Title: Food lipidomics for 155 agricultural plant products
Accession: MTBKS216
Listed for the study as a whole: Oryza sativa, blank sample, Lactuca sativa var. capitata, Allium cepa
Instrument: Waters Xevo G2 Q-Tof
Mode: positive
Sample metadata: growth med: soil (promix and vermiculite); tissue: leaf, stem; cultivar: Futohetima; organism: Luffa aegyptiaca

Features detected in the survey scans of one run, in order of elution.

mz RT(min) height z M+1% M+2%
620.4445 1.75 4.6e2 - - -
599.4140 1.76 3.2e2 - - -
1033.8110 1.76 1.3e3 - - -
227.1994 1.76 7.2e2 - - -
856.5349 1.76 4.3e2 - - -
391.2698 1.76 3.3e2 - - -
301.2138 1.77 5.1e2 - - -
586.4484 1.77 4.1e2 - - -
207.1622 1.77 3.6e2 - - -
170.1290 1.78 6.4e2 - - -
756.4444 1.78 3.6e2 - - -
846.4988 1.78 3.4e2 - - -
241.2166 1.78 3.2e2 - - -
759.4693 1.78 3.1e2 - - -
603.4338 1.78 3.1e2 - - -
617.4121 1.79 7.3e2 - - -
845.4619 1.79 3.7e2 - - -
843.4815 1.79 4.3e2 - - -
461.2938 1.79 3.8e2 - - -
174.1238 1.79 3.8e2 - - -
1378.0920 1.79 3.6e2 - - -
307.2126 1.79 3.4e2 - - -
890.5340 1.79 3.2e2 - - -
367.2609 1.80 7.6e2 - - -
149.0248 1.80 6.2e2 - - -
617.4198 1.80 5.7e2 - - -
775.4192 1.80 4.1e2 - - -
839.5420 1.80 3.4e2 - - -
188.9592 1.80 8.1e2 - - -
845.5071 1.80 4.8e2 - - -
227.1656 1.80 3.5e2 - - -
845.4752 1.81 6.3e2 - - -
838.5259 1.81 6.3e2 - - -
840.5501 1.81 4.7e2 1 59 -
784.4651 1.81 4.5e2 - - -
804.5082 1.81 4.4e2 - - -
845.5249 1.81 3.6e2 - - -
255.2340 1.81 3.5e2 - - -
856.5387 1.81 1.6e3 1 34 -
149.9319 1.81 9.0e2 - - -
273.1511 1.81 5.1e2 - - -
1088.8822 1.81 4.2e2 - - -
156.1409 1.81 3.5e2 - - -
603.4051 1.82 6.7e2 - - -
1026.3133 1.82 6.3e2 - - -
770.4745 1.82 5.4e2 - - -
174.1305 1.82 4.8e2 - - -
620.4386 1.82 3.6e2 - - -
125.1094 1.82 3.2e2 - - -
620.4116 1.83 1.1e3 1 43 -
149.9352 1.83 8.6e2 - - -
349.2506 1.83 7.5e2 - - -
756.4941 1.83 4.7e2 - - -
560.3574 1.83 3.6e2 - - -
848.4958 1.83 3.1e2 - - -
574.3640 1.84 1.1e3 1 32 -
155.1130 1.84 3.3e2 - - -
213.1839 1.84 3.2e2 - - -
872.5378 1.84 1.6e3 1 55 22
584.4171 1.84 6.2e2 - - -
1027.3127 1.84 5.4e2 - - -
672.4043 1.84 4.2e2 - - -
181.1237 1.84 4.2e2 - - -
111.0891 1.84 3.9e2 - - -
861.4773 1.84 3.6e2 - - -
548.3528 1.84 3.4e2 - - -
855.5336 1.84 3.4e2 - - -
1026.3282 1.85 5.1e2 - - -
169.1361 1.85 4.3e2 - - -
858.5418 1.85 3.8e2 - - -
598.3905 1.85 3.5e2 - - -
563.3930 1.86 3.9e2 - - -
586.4322 1.86 3.5e2 - - -
301.2167 1.87 4.1e2 - - -
1022.0655 1.88 9.8e2 - - -
616.3944 1.88 7.2e2 - - -
1022.8151 1.88 6.3e2 - - -
579.3862 1.88 4.4e2 - - -
1027.0674 1.88 3.4e2 2 79 -
391.2832 1.88 3.2e2 - - -
1022.3183 1.88 1.4e3 - - -
600.4175 1.88 8.5e2 - - -
190.9577 1.88 7.9e2 - - -
755.4749 1.88 6.8e2 - - -
784.5149 1.88 5.7e2 1 67 44
783.4881 1.88 5.6e2 - - -
818.4971 1.88 5.0e2 - - -
199.1758 1.88 4.6e2 - - -
802.4839 1.88 4.2e2 - - -
424.3613 1.88 3.5e2 - - -
765.3968 1.88 3.2e2 - - -
149.9329 1.89 9.8e2 - - -
688.4968 1.89 4.7e2 - - -
199.1680 1.89 3.6e2 - - -
764.4326 1.90 9.9e2 - - -
615.2348 1.90 5.9e2 - - -
800.5076 1.90 5.0e2 - - -
561.3783 1.91 1.5e3 - - -
754.4737 1.91 1.3e3 - - -
756.4613 1.91 1.1e3 - - -
